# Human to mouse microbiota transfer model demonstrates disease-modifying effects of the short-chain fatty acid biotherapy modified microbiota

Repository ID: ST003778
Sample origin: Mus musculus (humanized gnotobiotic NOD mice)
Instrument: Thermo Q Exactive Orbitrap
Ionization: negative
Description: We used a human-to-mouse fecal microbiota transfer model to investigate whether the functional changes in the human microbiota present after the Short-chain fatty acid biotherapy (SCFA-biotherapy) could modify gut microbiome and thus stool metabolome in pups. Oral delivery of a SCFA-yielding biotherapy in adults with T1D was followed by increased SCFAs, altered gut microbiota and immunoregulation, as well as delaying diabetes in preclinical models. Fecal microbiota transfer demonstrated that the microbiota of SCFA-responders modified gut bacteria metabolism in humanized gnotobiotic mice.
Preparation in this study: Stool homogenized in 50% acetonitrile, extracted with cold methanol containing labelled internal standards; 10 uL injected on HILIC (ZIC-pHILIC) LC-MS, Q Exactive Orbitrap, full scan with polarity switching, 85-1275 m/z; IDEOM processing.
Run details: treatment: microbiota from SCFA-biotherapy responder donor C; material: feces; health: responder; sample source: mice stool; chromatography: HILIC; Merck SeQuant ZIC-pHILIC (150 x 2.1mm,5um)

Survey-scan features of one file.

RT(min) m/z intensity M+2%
4.71 367.2122 2.8e6 -
4.73 295.6090 1.8e7 -
4.73 172.1108 7.3e6 -
4.73 195.0855 5.1e6 -
4.73 389.1640 3.8e6 -
4.73 547.2764 3.7e6 -
4.73 301.2018 3.2e6 -
4.74 243.1146 7.1e6 -
4.85 243.1711 5.4e6 -
4.85 365.2329 3.4e6 -
4.86 407.2799 3.0e8 4
4.86 305.1247 2.3e7 -
4.86 379.2123 7.9e6 -
4.86 330.2033 3.8e6 -
4.86 306.1241 3.5e6 -
4.86 377.1965 3.4e6 -
4.86 267.1600 3.4e6 -
4.86 425.2904 2.9e6 -
4.86 239.1290 2.8e6 -
4.88 343.2124 5.7e7 -
4.88 295.6091 2.8e7 -
4.88 171.1026 1.3e7 -
4.88 196.0939 1.2e7 -
4.88 530.2799 9.5e6 15
4.88 637.3091 9.3e6 -
4.88 194.0781 8.5e6 -
4.88 273.1350 6.3e6 -
4.88 273.1707 5.4e6 -
4.88 238.1081 4.5e6 -
4.88 301.2020 4.0e6 -
4.88 324.1573 3.3e6 -
4.88 341.1965 3.0e6 -
4.89 345.2285 2.0e7 -
4.89 243.1147 1.9e7 -
4.89 172.1108 1.2e7 -
4.89 359.2073 1.1e7 -
4.89 423.2749 9.4e6 -
4.89 229.1556 5.4e6 -
4.89 258.1549 5.2e6 -
4.89 349.1405 5.0e6 -
4.89 427.2342 4.8e6 -
4.89 203.1288 4.5e6 -
4.89 225.1136 4.5e6 -
4.89 547.2768 4.1e6 -
4.89 540.2564 3.6e6 -
4.89 232.1138 3.6e6 -
4.89 271.1550 3.4e6 -
4.89 554.2828 3.4e6 -
4.89 150.0974 3.2e6 -
4.89 357.1912 2.7e6 -
4.91 296.6170 1.1e8 -
4.91 297.6163 1.4e7 -
4.91 487.2370 5.2e6 -
4.91 295.1303 4.8e6 -
4.91 389.1636 4.5e6 -
4.91 224.6087 2.7e6 -
4.92 381.2280 6.5e6 -
4.92 450.2242 3.4e6 -
4.92 317.1969 2.8e6 -
4.94 594.2409 1.2e7 -
4.94 361.2231 8.2e6 -
4.94 353.1719 2.7e6 -
4.94 393.1668 2.6e6 -
4.97 371.2192 2.8e6 -
4.98 595.2430 3.2e6 -
5.01 251.0561 6.1e6 -
5.01 257.1383 4.8e6 -
5.05 129.0557 2.7e6 -
5.08 182.0458 5.3e6 -
5.14 285.1706 3.0e7 -
5.36 227.1289 7.6e6 -
5.85 407.2798 4.3e7 5
5.87 343.2125 5.1e6 -
5.87 305.1250 2.8e6 -
5.88 251.0560 5.7e6 -
5.88 129.0556 3.4e6 -
5.90 182.0458 7.2e6 -
5.90 295.6089 3.3e6 -
5.94 239.0561 3.1e6 -
6.02 112.9855 8.9e7 1
6.08 101.0607 4.0e6 -
6.11 100.9855 2.7e6 -
6.14 269.0454 9.1e7 -
6.20 253.0505 4.3e7 -
6.21 269.0663 1.5e7 -
6.26 254.0540 6.9e6 -
7.36 87.0450 3.7e6 -
7.43 106.0409 3.3e6 -
7.49 87.0450 4.1e6 -
7.51 269.0454 5.6e7 2
7.52 323.1245 4.5e6 -
7.54 567.2991 2.6e7 11
7.54 179.0348 4.8e6 -
7.54 114.9362 4.0e6 -
7.56 283.1461 2.2e8 -
7.56 249.1496 6.6e6 -
7.56 288.6195 6.0e6 -
7.57 305.1246 1.2e8 -
7.57 235.1178 4.9e6 -
7.57 237.0405 3.6e6 -
7.57 611.2560 3.0e6 -
7.57 171.1025 2.8e6 -
7.59 250.1575 1.5e7 -
7.59 513.3289 6.6e6 -
7.59 255.0180 3.0e6 -
7.60 451.3282 7.5e6 -
7.60 592.2246 3.5e6 -
7.62 295.6091 7.1e7 -
7.62 225.1607 9.0e6 -
7.62 242.1070 8.8e6 -
7.62 196.0937 5.4e6 -
7.62 311.1037 5.3e6 -
7.62 215.0488 4.9e6 -
7.62 194.0780 4.9e6 -
7.62 294.6010 3.8e6 -
7.62 237.1243 3.2e6 -
7.62 677.4958 3.2e6 -
7.62 393.0820 3.1e6 -
7.62 343.0822 3.1e6 -
7.62 204.0914 2.7e6 -
7.63 296.6168 9.5e8 -
7.63 297.6163 1.1e8 -
7.63 253.0506 9.0e7 -
7.63 232.0283 7.3e7 -
7.63 315.1238 6.3e7 -
7.63 594.2406 4.5e7 14
7.63 319.0742 1.5e7 -
7.63 487.3418 9.8e6 -
7.63 288.0880 8.4e6 -
7.63 304.0682 7.8e6 -
7.63 258.1551 7.6e6 -
7.63 264.0876 7.4e6 -
7.63 257.1486 7.1e6 -
7.63 739.4968 4.6e6 -
7.63 639.1558 4.5e6 -
7.63 423.6454 4.3e6 -
7.63 222.0907 4.1e6 -
7.63 194.0489 3.6e6 -
7.63 125.0244 3.3e6 -
7.65 269.0667 1.2e8 -
7.65 514.2837 6.0e7 7
7.65 329.1029 4.9e7 -
7.65 438.2622 3.2e7 -
7.65 282.1382 2.4e7 -
7.65 452.2779 2.0e7 -
7.65 391.2854 1.1e7 -
7.65 251.0562 1.0e7 -
7.65 501.3216 1.0e7 -
7.65 424.2469 9.2e6 -
7.65 223.0613 6.3e6 -
7.65 310.0926 6.1e6 -
7.65 517.3166 5.1e6 -
7.65 317.1394 4.4e6 -
7.65 379.2122 4.0e6 -
7.65 417.6619 3.8e6 -
7.65 405.2645 3.2e6 -
7.65 609.1455 3.0e6 -
7.65 466.2921 2.9e6 -
7.65 353.1717 2.8e6 -
7.65 287.1499 2.8e6 -
7.65 378.1190 2.7e6 -
7.65 353.0871 2.7e6 -
7.66 407.2799 1.4e8 5
7.66 125.0355 1.0e8 3
7.66 285.1706 5.9e7 -
7.66 241.0829 3.0e7 -
7.66 239.0561 2.8e7 -
7.66 567.2991 2.8e7 -
7.66 121.0406 2.5e7 -
7.66 303.1233 2.1e7 -
7.66 101.0607 1.8e7 -
7.66 343.2127 1.5e7 -
7.66 381.2280 1.3e7 -
7.66 290.1360 1.2e7 -
7.66 291.1439 1.2e7 -
7.66 423.2749 1.0e7 -
7.66 530.2792 9.1e6 -
7.66 361.2232 8.2e6 -
7.66 441.1462 7.0e6 -
7.66 304.1154 6.7e6 -
7.66 307.0709 6.6e6 -
7.66 225.0768 6.2e6 -
7.66 158.0821 5.7e6 -
7.66 289.1285 5.6e6 -
7.66 637.3087 5.5e6 -
7.66 224.0928 5.5e6 -
7.66 256.1192 5.5e6 -
7.66 113.0356 5.4e6 -
7.66 359.2074 5.4e6 -
7.66 252.0876 5.3e6 -
7.66 103.0399 5.1e6 -
7.66 359.1129 4.8e6 -
7.66 273.1349 4.7e6 -
7.66 253.0712 4.7e6 -
7.66 304.6158 4.6e6 -
7.66 268.0825 4.6e6 -
7.66 272.0602 4.1e6 -
7.66 256.0648 4.1e6 -
7.66 395.0972 4.0e6 -
7.66 135.0450 3.9e6 -
7.66 221.0455 3.9e6 -
7.66 238.1085 3.9e6 -
7.66 325.0924 3.8e6 -
7.66 234.0770 3.5e6 -
7.66 210.0770 3.4e6 -
7.66 273.6367 3.4e6 -
7.66 427.2328 3.3e6 -
7.66 295.1300 3.3e6 -
7.66 236.0574 3.2e6 -
7.66 151.0400 3.1e6 -
7.66 202.0180 3.1e6 -
7.66 266.0670 3.1e6 -
7.66 250.0722 3.0e6 -
7.66 293.1508 3.0e6 -
7.66 475.1283 3.0e6 -
7.66 131.0712 2.9e6 -
7.66 324.1315 2.9e6 -
7.66 581.2777 2.8e6 -
7.66 327.0991 2.8e6 -
7.66 543.2439 2.7e6 -
7.66 528.2633 2.7e6 -
7.68 227.1288 5.0e7 -
7.68 243.1147 4.9e7 -
7.68 121.0294 4.6e7 -
7.68 195.0661 3.2e7 -
7.68 117.0556 2.9e7 -
7.68 271.0826 2.0e7 -
7.68 149.0277 1.7e7 -
7.68 201.1243 1.6e7 -
7.68 487.2367 1.3e7 -
7.68 257.0669 7.9e6 -
7.68 287.0772 7.7e6 -
7.68 294.0981 6.9e6 -
7.68 282.0617 6.8e6 -
7.68 345.2281 5.6e6 -
7.68 187.0613 5.3e6 -
7.68 199.0611 5.3e6 -
7.68 188.0352 5.3e6 -
7.68 113.0243 5.2e6 -
7.68 273.0620 5.2e6 -
7.68 203.0561 5.0e6 -
7.68 181.0505 5.0e6 -
7.68 172.1105 4.7e6 -
7.68 231.1348 4.6e6 -
7.68 198.0770 4.5e6 -
7.68 323.0766 4.4e6 -
7.68 245.0669 3.8e6 -
7.68 217.0717 3.5e6 -
7.68 265.1448 3.5e6 -
7.68 324.1090 3.4e6 -
7.68 210.1261 3.3e6 -
7.68 325.1405 3.3e6 -
7.68 347.1356 3.2e6 -
7.68 209.0821 3.2e6 -
7.68 186.0771 3.2e6 -
7.68 331.1205 3.2e6 -
7.68 351.0389 3.1e6 -
7.68 238.0721 3.1e6 -
7.68 254.1034 3.0e6 -
7.68 529.2461 3.0e6 -
7.68 213.0769 3.0e6 -
7.68 375.1778 3.0e6 -
7.68 225.0406 2.9e6 -
7.68 156.0666 2.9e6 -
7.68 115.0399 2.9e6 -
7.68 270.0975 2.8e6 -
7.68 351.2173 2.8e6 -
7.69 87.0450 7.8e7 -
7.69 185.0454 2.0e7 -
7.69 196.0615 1.2e7 -
7.69 284.1253 1.0e7 -
7.69 267.0510 8.8e6 -
7.69 220.0615 8.2e6 -
7.69 198.0407 8.1e6 -
7.69 215.0569 7.4e6 -
7.69 189.0403 6.5e6 -
7.69 172.0614 5.6e6 -
7.69 166.0508 4.9e6 -
7.69 241.0716 4.0e6 -
7.69 211.0612 3.9e6 -
7.69 210.0408 2.9e6 -
7.69 231.0510 2.8e6 -
7.69 241.0356 2.6e6 -
7.71 184.0614 9.9e6 -
7.71 138.0560 3.3e6 -
7.71 114.0559 3.0e6 -
7.72 179.0019 3.3e6 -
7.72 233.0667 2.7e6 -
7.74 285.0405 8.2e6 -
7.75 197.0454 4.6e6 -
7.75 253.1306 4.4e6 -
7.78 193.0505 1.3e7 -
7.83 180.0335 4.1e6 -
7.83 228.0876 2.7e6 -
7.84 205.0715 2.7e6 -
7.86 287.0561 2.1e7 -
7.87 431.1193 3.4e6 -
7.90 121.0658 9.7e6 -
7.92 165.0556 1.9e8 1
7.92 173.0454 6.2e6 -
7.92 119.0501 4.9e6 -
7.96 122.0247 5.3e7 -
7.98 157.0617 2.5e7 -
8.01 222.0440 3.6e6 -
8.02 331.1186 3.2e6 -
8.05 226.0720 3.1e6 -
8.07 298.0695 5.2e6 -
8.08 190.0508 2.1e8 1
8.08 146.0611 1.3e7 -
8.08 212.0328 3.0e6 -
8.10 229.0717 1.1e7 -
8.10 209.0124 6.4e6 -
8.11 185.0567 1.5e7 -
8.11 304.6144 2.7e6 -
8.14 111.0199 4.4e6 -
8.16 217.1191 3.9e6 -
8.17 613.3886 3.8e6 -
8.19 264.0877 5.7e6 -
8.20 224.0564 1.0e7 -
8.22 225.0879 9.6e6 -
8.25 196.0614 4.3e6 -
8.28 285.0551 3.5e6 -
8.28 176.0751 2.8e6 -
8.33 161.0455 2.4e7 1
8.37 204.0666 8.9e6 -
8.37 216.0876 6.6e6 -
8.39 165.0556 2.9e7 1
8.46 159.0299 7.4e6 -
8.46 184.0615 5.9e6 -
8.52 254.0695 6.8e6 5
8.54 182.0459 2.9e6 -
8.55 236.0564 1.8e7 2
8.55 171.0299 6.0e6 -
8.55 259.0823 3.3e6 -
8.60 231.0509 1.0e7 -
8.62 188.0353 2.1e7 1
8.62 111.0199 1.0e7 -
8.62 144.0453 5.9e6 -
8.62 373.1768 3.6e6 -
8.66 199.0612 7.4e6 -
8.66 179.0386 4.1e6 -
8.68 143.0462 1.5e7 -
8.68 234.0441 9.2e6 3
8.68 165.0417 2.8e6 -
8.69 164.9862 1.3e7 5
8.69 270.1099 3.8e6 -
8.74 218.1033 1.3e7 -
8.77 177.0226 4.7e6 -
8.86 153.0193 1.2e7 -
8.86 220.1012 7.1e6 5
8.86 181.0506 6.0e6 -
8.86 168.0665 3.7e6 -
8.90 161.0455 2.4e7 1
8.93 221.0666 3.6e6 -
8.95 185.0455 2.8e6 -
8.97 183.0661 2.7e6 -
8.98 147.0662 3.1e6 -
9.00 225.0074 1.8e7 -
9.06 330.1146 2.8e6 -
9.12 228.0335 7.4e6 -
9.29 597.1457 6.9e6 7
9.30 165.0668 3.3e6 -
9.32 190.0179 2.7e6 -
9.33 251.0784 4.0e7 2
9.36 166.0178 1.5e7 5
9.36 431.1196 7.3e6 -
9.41 110.9756 3.1e6 -
9.42 243.1237 4.1e6 -
9.47 307.0821 4.7e6 -
9.51 181.0506 1.7e7 -
9.51 196.0284 3.2e6 -
9.57 289.1406 2.9e6 -
9.60 187.0723 1.2e7 3
9.60 185.0454 9.0e6 -
9.62 204.0876 3.4e6 -
9.69 254.0669 1.1e7 -
9.69 160.0614 3.8e6 -
9.76 172.0615 4.5e6 -
9.77 269.1256 6.4e6 -
9.77 215.0561 5.4e6 -
9.77 154.0509 4.1e6 -
9.82 567.1349 3.3e6 -
9.86 111.0199 1.3e7 -
9.88 243.0620 4.7e6 -
9.89 194.9967 6.3e6 -
9.91 164.0716 2.9e7 -
9.91 446.1412 4.9e6 -
9.95 89.0243 5.1e6 -
10.00 245.1394 2.8e6 -
10.01 253.1193 7.5e6 2
10.01 387.1082 4.0e6 7
10.01 431.1193 2.9e6 -
10.06 206.9967 9.7e7 4
10.13 332.0774 3.7e6 -
10.18 135.0311 1.7e7 -
10.21 157.0130 2.8e6 -
10.27 226.0831 1.2e7 -
10.32 172.0072 4.6e6 -
10.38 329.1028 1.9e7 3
10.38 161.0454 9.4e6 -
